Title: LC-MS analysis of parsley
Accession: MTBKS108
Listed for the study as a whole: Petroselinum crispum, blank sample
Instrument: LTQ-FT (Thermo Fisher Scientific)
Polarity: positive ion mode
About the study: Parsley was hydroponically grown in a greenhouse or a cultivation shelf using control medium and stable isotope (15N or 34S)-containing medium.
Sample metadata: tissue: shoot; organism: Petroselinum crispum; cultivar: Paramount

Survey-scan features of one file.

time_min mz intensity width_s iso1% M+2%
47.92 736.750 2.3e4 10 - -
47.95 592.373 8.8e4 18 28 -
47.95 636.381 6.5e4 16 32 -
47.95 464.250 5.6e4 17 32 -
47.95 432.187 4.5e4 22 22 22
47.95 569.297 3.5e4 14 23 -
47.95 1083.264 3.3e4 21 - -
47.99 681.167 1.0e5 12 33 -
47.99 581.643 3.9e4 16 - -
47.99 542.224 3.5e4 14 20 -
48.02 486.255 8.6e4 13 21 -
48.02 436.218 7.3e4 18 18 -
48.02 507.187 3.8e4 17 31 -
48.02 492.245 2.8e4 15 - -
48.02 339.093 2.7e4 14 - -
48.06 521.130 8.7e4 8 23 -
48.06 1067.327 3.8e4 11 60 -
48.06 723.142 3.3e4 10 41 -
48.06 564.314 2.6e4 18 - -
48.06 655.179 2.5e4 10 - -
48.09 183.086 3.9e4 65 - -
48.09 581.618 3.0e4 12 - -
48.09 130.234 2.3e4 8 - -
48.13 581.624 5.4e4 13 - -
48.19 850.076 4.2e4 19 - -
48.22 581.610 4.7e4 13 - -
48.22 650.031 4.4e4 19 60 -
48.22 502.310 2.2e4 43 - -
48.25 425.236 6.8e4 9 - -
48.25 552.557 5.5e4 19 - -
48.25 661.255 4.5e4 12 - -
48.25 651.234 4.2e4 25 58 -
48.25 661.274 3.3e4 7 - -
48.25 526.254 2.5e4 14 - -
48.25 650.079 2.2e4 29 47 -
48.28 646.225 1.2e5 16 39 -
48.28 656.158 1.0e5 16 31 -
48.28 648.026 5.1e4 23 - -
48.28 480.487 4.6e4 18 - -
48.28 646.207 4.2e4 16 - -
